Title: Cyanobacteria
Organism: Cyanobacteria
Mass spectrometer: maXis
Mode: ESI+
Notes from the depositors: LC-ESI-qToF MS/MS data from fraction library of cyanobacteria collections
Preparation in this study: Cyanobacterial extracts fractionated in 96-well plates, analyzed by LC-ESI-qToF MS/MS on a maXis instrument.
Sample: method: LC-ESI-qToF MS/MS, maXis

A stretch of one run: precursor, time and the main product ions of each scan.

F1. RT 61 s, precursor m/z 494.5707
strong (>30%): 494.564
medium (5-30%): 226.949
weak (<5%): 109.099 158.964 217.098 242.287 254.277 270.313 318.767 362.923 373.203 430.651 430.905 442.456 486.119 488.223 491.305 492.554

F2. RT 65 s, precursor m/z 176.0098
strong (>30%): 97.994 107.000 116.004 137.002 146.007
medium (5-30%): 98.990 100.076 101.004 107.034 108.999 117.003 125.007 128.982 137.998 139.057 147.005
weak (<5%): 107.997 114.984

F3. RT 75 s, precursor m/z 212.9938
strong (>30%): 97.995 137.001 146.007
medium (5-30%): 107.001 107.990 116.005 134.032 138.000 147.006 162.976 168.039 173.940 176.008 189.113
weak (<5%): 118.004 137.047 137.833 176.035

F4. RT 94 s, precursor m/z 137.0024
strong (>30%): 97.994 107.000 116.005
medium (5-30%): 98.993 99.986 105.979 108.993 110.997 114.969 116.907 116.971 117.010 118.000 123.996 125.008 128.017 134.937 135.082

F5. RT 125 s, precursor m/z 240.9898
strong (>30%): 162.973 180.982
medium (5-30%): 95.086 148.965 154.052 155.198 159.057 160.970 162.048 164.967 165.089 172.045 172.076 181.986 199.962 203.027 210.120 215.033

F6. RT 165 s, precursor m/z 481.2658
strong (>30%): 100.955 181.021 194.115 201.098 208.071 210.086 240.097 253.154 259.100 267.117 272.052 283.097 283.145 285.122 293.101 305.169 309.163 464.308

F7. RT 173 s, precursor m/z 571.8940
strong (>30%): 184.959 186.957 289.989
medium (5-30%): 289.139 291.158 291.992 303.156 307.148 308.144 309.165 325.198 370.911 385.937 386.939 387.937 389.933 570.219 571.889

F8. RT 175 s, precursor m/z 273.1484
strong (>30%): 195.097 196.099 259.993 273.145
medium (5-30%): 105.073 134.976 143.085 168.070 181.076 188.097 191.066 197.117 228.087 229.090 235.176 260.996 261.992 271.138

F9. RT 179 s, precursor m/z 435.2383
strong (>30%): 435.234
medium (5-30%): 135.078 225.057 234.167 235.096 237.109 242.081 261.138 265.147 275.085 321.173 333.127 357.159 359.218 415.215 419.234 433.144 433.216

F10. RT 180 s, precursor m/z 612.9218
strong (>30%): 184.959 186.957 213.984
medium (5-30%): 135.067 185.962 187.957 215.984 249.140 257.128 273.143 289.993 329.165 335.181 360.220 363.175 426.961 428.962 610.916

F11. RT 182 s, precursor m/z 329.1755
strong (>30%): 293.174 329.171
medium (5-30%): 105.070 122.073 129.065 143.085 151.072 163.111 177.081 215.065 231.145 252.132 261.118 289.103 289.143 294.180 311.186 327.138

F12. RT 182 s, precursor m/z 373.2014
strong (>30%): 139.110 201.081 289.152 291.160 293.164 337.206 353.145 355.180 357.198 371.180
medium (5-30%): 121.105 127.115 148.087 205.102 229.115 298.140 353.207 371.069

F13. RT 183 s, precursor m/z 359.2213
strong (>30%): 109.063 137.066 147.086 156.047 159.075 159.115 160.078 170.191 173.132 196.090 245.162 275.155 279.148 341.187 343.193 357.085 357.143 357.199

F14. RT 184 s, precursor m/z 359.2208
strong (>30%): 357.086 359.216
medium (5-30%): 119.046 123.082 133.101 145.104 147.117 161.095 194.108 271.174 275.160 279.169 279.192 299.162 317.159 329.175 339.167 357.202

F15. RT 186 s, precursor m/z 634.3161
strong (>30%): 616.296 617.303 618.293
medium (5-30%): 105.070 224.046 225.048 244.129 280.113 282.107 293.177 337.196 347.181 353.146 361.230 381.182 548.293 619.308 634.310

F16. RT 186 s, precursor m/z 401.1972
strong (>30%): 401.192
medium (5-30%): 119.086 125.062 148.121 160.073 163.111 165.092 176.077 214.091 251.059 302.113 321.201 321.242 324.237 343.069 345.131 383.197 385.225

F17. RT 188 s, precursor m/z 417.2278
strong (>30%): 415.211 417.222
medium (5-30%): 121.104 161.018 161.104 180.106 183.083 199.113 213.038 234.076 289.159 319.236 320.679 333.044 337.129 337.170 415.074 415.151

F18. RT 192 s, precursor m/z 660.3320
strong (>30%): 642.313 643.321 644.314
medium (5-30%): 116.071 133.103 160.070 224.043 225.048 227.053 244.131 276.156 280.107 313.155 321.208 361.232 377.223 657.321 660.327

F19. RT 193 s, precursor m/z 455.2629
strong (>30%): 455.258
medium (5-30%): 99.030 131.082 152.119 184.958 195.076 320.667 373.193 377.219 378.226 417.219 452.156 452.270 453.129 453.166 453.195 453.226 453.269

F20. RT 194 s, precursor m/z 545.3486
strong (>30%): 429.258 545.342
medium (5-30%): 136.070 187.106 201.140 214.146 245.079 275.159 277.182 312.111 330.235 345.197 361.226 417.220 430.273 497.877 527.321 543.324

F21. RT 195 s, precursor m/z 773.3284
strong (>30%): 773.318
medium (5-30%): 213.074 225.144 367.142 375.210 377.219 385.144 389.191 401.269 411.166 417.223 419.126 419.243 423.272 431.196 557.215 558.223 583.229

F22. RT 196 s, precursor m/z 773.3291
strong (>30%): 361.223 375.210 385.147 389.190 411.159 423.268 557.219 583.234
medium (5-30%): 373.197 376.212 377.227 386.147 417.217 418.232 421.178 421.242 437.243 558.224

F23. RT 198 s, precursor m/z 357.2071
strong (>30%): 125.094 145.061 156.104 175.110 197.116 199.147 251.207 275.162 328.159 338.174 339.192 355.085 355.190
medium (5-30%): 121.105 189.080 191.044 196.094 277.069

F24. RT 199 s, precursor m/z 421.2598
strong (>30%): 419.239 421.254
medium (5-30%): 127.075 147.080 149.042 183.075 197.115 205.119 210.028 220.099 225.144 249.147 304.169 341.200 343.079 343.224 418.223 419.274

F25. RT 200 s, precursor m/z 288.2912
strong (>30%): 288.288
medium (5-30%): 133.103 145.098 148.116 173.131 217.121 237.078 244.263 273.184
weak (<5%): 110.068 147.114 169.064 185.135 187.064 190.044 208.102 211.134 236.154

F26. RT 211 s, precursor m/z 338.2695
strong (>30%): 135.115 137.060 137.098 155.106 179.961 191.143 193.160 261.180 300.200 301.213 302.216 303.232 319.132 319.229 320.232 322.241 336.214 336.249

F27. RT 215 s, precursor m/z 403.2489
strong (>30%): 403.244
medium (5-30%): 401.230
weak (<5%): 116.988 171.114 205.081 207.112 243.137 250.054 264.154 269.181 270.132 319.229 327.170 359.218 366.217 385.181 395.171 400.245

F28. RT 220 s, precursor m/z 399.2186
strong (>30%): 117.070 135.115 143.092 146.064 147.076 149.090 153.120 171.135 188.118 191.093 191.142 198.050 203.140 255.132 321.202 327.246 373.167 397.202

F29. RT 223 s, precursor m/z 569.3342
strong (>30%): 150.165 201.041 203.180 205.085 244.129 259.286 269.165 313.040 331.194 385.197 403.186 405.231 433.154 481.200 491.211 530.044 532.319 549.162

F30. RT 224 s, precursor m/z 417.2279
strong (>30%): 417.222
medium (5-30%): 119.016 119.090 125.061 129.070 143.085 173.033 205.131 219.111 219.170 225.159 245.078 275.160 297.200 361.199 415.208 415.241 415.274

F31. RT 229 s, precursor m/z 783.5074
strong (>30%): 403.244
medium (5-30%): 197.013 223.068 259.119 363.248 393.191 399.119 399.204 401.230 402.232 404.247 405.230 405.258 411.154 425.194 447.263 613.204 613.381

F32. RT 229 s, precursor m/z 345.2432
strong (>30%): 109.103 143.081 147.117 157.102 189.129 195.112 199.110 213.128 215.141 267.160 283.210 299.197 300.201 301.213 315.198 343.180 343.223
medium (5-30%): 119.083

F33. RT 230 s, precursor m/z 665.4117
strong (>30%): 333.202 335.182 357.200 665.407
medium (5-30%): 111.047 176.086 184.957 198.967 216.000 259.023 284.142 329.173 334.201 353.921 355.188 358.204 361.154 437.190

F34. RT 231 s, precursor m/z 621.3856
strong (>30%): 621.381
medium (5-30%): 131.083 174.833 179.104 265.138 313.167 335.183 357.206 358.204 445.245 463.258
weak (<5%): 107.086 148.989 193.094 274.137 290.151 382.149 566.280

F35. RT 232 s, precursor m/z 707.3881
strong (>30%): 114.127 292.117 315.121 357.200 358.204 373.168 374.159 374.206 451.257 538.306 539.307 705.413 707.382
medium (5-30%): 185.154 211.068 330.192 402.244 704.272

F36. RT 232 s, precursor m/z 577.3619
strong (>30%): 577.354
medium (5-30%): 59.899 171.085 183.064 218.161 245.150 259.125 262.168 263.120 264.163 295.149 315.129 335.237 357.204 371.166 385.174 404.102 575.343

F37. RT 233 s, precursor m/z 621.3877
strong (>30%): 621.379
medium (5-30%): 357.201
weak (<5%): 129.106 131.104 185.117 187.112 205.168 219.102 301.176 302.134 335.223 337.661 339.111 397.096 419.215 507.118 551.386 619.387

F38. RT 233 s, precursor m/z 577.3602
strong (>30%): 577.355
medium (5-30%): 149.098 190.102 199.167 203.124 335.194 382.103 389.061 397.195 421.230 512.529
weak (<5%): 127.124 207.114 251.059 277.137 417.188 419.227 493.382

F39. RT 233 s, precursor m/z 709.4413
strong (>30%): 357.201 707.378 709.435
medium (5-30%): 211.114 235.061 236.064 251.055 259.096 275.095 279.088 287.129 355.152 373.165 379.188 401.234 403.253 451.274 706.312

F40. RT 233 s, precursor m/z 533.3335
strong (>30%): 533.328
medium (5-30%): 119.044 147.071 149.060 179.000 197.096 237.042 243.178 252.174 255.035 290.979 426.125 451.926 453.120 455.274 473.258 513.800 531.370

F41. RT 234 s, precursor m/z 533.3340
strong (>30%): 533.328
medium (5-30%): 375.200
weak (<5%): 131.086 164.012 166.134 171.085 181.083 183.102 236.087 262.826 271.268 357.186 366.217 374.174 377.197 412.656 454.973 531.356

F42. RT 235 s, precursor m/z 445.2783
strong (>30%): 445.277
medium (5-30%): 148.079 156.007 172.133 199.062 203.143 213.989 220.069 221.107 232.122 265.021 295.026 308.141 373.173 404.782 419.166 443.255 443.311

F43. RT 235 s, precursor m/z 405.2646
strong (>30%): 403.244 405.260
weak (<5%): 191.067 342.123 373.171 388.156 402.242 403.185

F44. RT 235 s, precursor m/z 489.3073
strong (>30%): 487.259 489.302
medium (5-30%): 133.076 223.119 248.117 249.116 265.140 331.168 355.193 356.192
weak (<5%): 141.000 198.947 205.893 275.064 282.233 295.173 480.275 487.068

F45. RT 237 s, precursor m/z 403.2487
strong (>30%): 403.245
medium (5-30%): 401.232
weak (<5%): 97.066 124.098 128.120 131.086 135.117 170.963 186.957 191.036 201.101 243.141 247.136 265.070 374.685 382.216 401.194 401.748

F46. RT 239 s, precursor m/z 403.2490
strong (>30%): 401.229 403.244
medium (5-30%): 277.178
weak (<5%): 135.048 138.034 152.990 161.097 161.135 186.954 261.155 267.079 278.187 290.134 315.658 317.138 323.169 366.978 396.223

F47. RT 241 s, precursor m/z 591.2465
strong (>30%): 591.242
medium (5-30%): 119.086 177.096 203.044 203.135 239.059 245.150 255.117 280.030 319.194 353.195 371.126 378.164 387.165 505.716 511.173 556.289 589.319

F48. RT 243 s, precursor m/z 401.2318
strong (>30%): 123.049 215.033 277.177 283.208 319.233 391.173 399.210
medium (5-30%): 107.088 113.095 133.057 151.112 163.114 164.063 248.144 268.140 275.104 297.269 321.694

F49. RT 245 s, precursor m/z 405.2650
strong (>30%): 405.260
medium (5-30%): 403.244
weak (<5%): 100.033 177.024 189.022 208.086 227.071 253.075 275.099 277.180 311.342 322.180 323.184 329.156 367.161 369.235 402.228 403.068

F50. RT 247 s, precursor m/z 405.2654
strong (>30%): 405.261
medium (5-30%): 403.243
weak (<5%): 109.099 137.095 145.097 154.057 175.121 180.016 204.055 209.075 265.065 267.063 314.059 320.133 329.152 340.017 342.173 373.172

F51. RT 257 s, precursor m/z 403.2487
strong (>30%): 277.180 401.189 403.243
medium (5-30%): 114.950 137.059 155.072 183.048 189.020 239.222 319.156 333.146 346.190 346.688 349.160 359.199 360.197 365.165 400.144

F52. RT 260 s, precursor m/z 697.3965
strong (>30%): 371.179
medium (5-30%): 277.178 339.155 349.197 350.203 357.169 372.183 373.194 613.329 677.381 697.389
weak (<5%): 359.219 365.163 373.234 374.196 374.720 383.176 678.387

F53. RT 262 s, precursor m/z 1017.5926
strong (>30%): 371.177 691.371 692.374
medium (5-30%): 346.147 349.199 365.158 374.670 383.176 401.185 503.682 692.161 693.377 697.394 1014.490
weak (<5%): 213.091 382.200 443.236 692.785

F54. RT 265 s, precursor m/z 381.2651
strong (>30%): 381.262
medium (5-30%): 95.084 140.014 141.109 147.116 151.007 210.125 263.229 277.180 279.092 290.046 301.216 337.138 361.225 363.253 379.177 379.244 379.310

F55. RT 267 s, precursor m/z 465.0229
strong (>30%): 463.019 465.018
medium (5-30%): 271.127 389.271 426.296 462.251 463.314
weak (<5%): 145.075 149.103 190.135 195.173 233.051 236.142 340.714 376.158 383.224 427.285 428.285

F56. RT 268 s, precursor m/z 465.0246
strong (>30%): 463.021 465.019
medium (5-30%): 179.069 184.116 188.055 193.044 197.096 206.212 241.193 260.103 260.206 271.132 275.166 277.054 297.791 359.182 389.268 405.227

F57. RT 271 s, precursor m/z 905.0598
strong (>30%): 463.023 465.020
medium (5-30%): 271.129 297.132 318.234 346.180 353.053 407.317 449.192 464.023 466.024 467.015 511.988 667.705
weak (<5%): 371.065 373.169 479.103 571.677

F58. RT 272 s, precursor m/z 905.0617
strong (>30%): 463.021 465.019
medium (5-30%): 272.138 351.054 353.055 464.023 466.019 467.018
weak (<5%): 147.117 202.826 202.951 203.067 379.070 383.095 419.125 481.017 544.501 569.125

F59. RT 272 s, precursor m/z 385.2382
strong (>30%): 383.219 385.233
medium (5-30%): 171.114 203.904 278.178 291.159 315.187 316.196 318.252 324.171 339.144 339.193 341.199 349.190 367.154 367.232 369.222 371.263

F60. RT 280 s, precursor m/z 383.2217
strong (>30%): 383.218
medium (5-30%): 119.086 164.055 169.121 173.132 182.900 187.112 231.147 305.144 308.232 334.105 335.099 339.189 345.238 348.257 367.225 381.197 381.262

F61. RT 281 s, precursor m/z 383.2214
strong (>30%): 381.259 383.217
medium (5-30%): 111.121 123.073 151.110 183.116 186.957 244.085 283.209 301.214 302.132 305.146 339.191 340.197 345.222 363.141 367.219 381.200

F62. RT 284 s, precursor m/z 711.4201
strong (>30%): 359.216 375.185 711.415
medium (5-30%): 221.042 235.060 239.060 251.064 253.074 318.239 320.261 349.199 351.185 373.170 379.287 381.201 393.193 419.221 708.222

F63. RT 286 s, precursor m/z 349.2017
strong (>30%): 349.197
medium (5-30%): 303.266 331.261 347.255
weak (<5%): 141.092 145.096 159.087 160.037 173.135 187.153 187.932 203.183 269.102 283.200 294.151 329.245 332.267 342.288

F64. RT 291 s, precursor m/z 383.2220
strong (>30%): 381.200 383.220
medium (5-30%): 151.110 152.068 193.016 205.085 219.058 255.042 265.192 267.144 328.115 331.265 339.192 367.088 369.087 370.091 380.280 381.261

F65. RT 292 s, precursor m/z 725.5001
strong (>30%): 359.217 360.221 389.265 390.265
medium (5-30%): 119.086 159.115 221.193 235.062 291.098 318.232 361.236 362.247 373.165 385.227 391.265 520.184 546.201 723.395

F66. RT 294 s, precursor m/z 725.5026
strong (>30%): 359.218 389.262 390.266
medium (5-30%): 133.066 231.005 263.142 268.144 293.036 346.169 360.140 360.220 361.228 373.158 381.198 393.227 554.141 582.774 710.332

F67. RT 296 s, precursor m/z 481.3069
strong (>30%): 481.302
medium (5-30%): 161.129 167.144 172.094 253.204 263.126 349.115 354.205 355.200 379.182 413.202 429.121 437.114 443.692 463.151 465.152 466.156 470.180

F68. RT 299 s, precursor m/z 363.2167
strong (>30%): 361.233 363.213
weak (<5%): 103.053 155.089 161.107 162.139 163.103 183.032 186.087 193.099 249.136 250.084 281.136 301.220 340.118 345.177 347.144 351.215

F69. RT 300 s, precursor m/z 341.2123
strong (>30%): 341.209
medium (5-30%): 137.059 277.179 278.184 301.216 323.198
weak (<5%): 117.071 125.057 145.102 159.114 231.168 249.185 250.189 295.191 302.216 303.230 324.200 339.189

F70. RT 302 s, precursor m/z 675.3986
strong (>30%): 339.161 357.172
medium (5-30%): 205.082 208.054 223.094 269.083 339.254 340.163 341.232 351.092 358.177 359.217 361.237 363.213 403.210 657.381 673.294 675.393

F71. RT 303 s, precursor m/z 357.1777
strong (>30%): 339.160
medium (5-30%): 139.071 147.110 159.115 183.137 220.034 221.193 223.034 227.037 231.065 231.168 261.215 277.177 279.151 313.216 340.165 355.151 355.186

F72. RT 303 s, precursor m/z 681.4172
strong (>30%): 363.209 364.211
medium (5-30%): 192.903 341.199 344.150 345.174 359.214 361.234 362.241 363.276 365.160 679.457
weak (<5%): 149.023 175.118 253.079 310.338 340.166 371.169

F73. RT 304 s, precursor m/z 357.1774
strong (>30%): 339.159 340.166
medium (5-30%): 121.101 156.097 178.159 183.097 205.122 215.179 241.190 247.026 255.156 277.181 299.111 305.179 317.230 328.043 355.130 355.187

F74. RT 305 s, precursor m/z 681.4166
strong (>30%): 361.234 363.191
medium (5-30%): 129.054 233.087 248.157 339.160 339.672 341.205 343.166 358.172 363.734 364.195 365.193 367.006 385.225 401.219 665.373 677.356
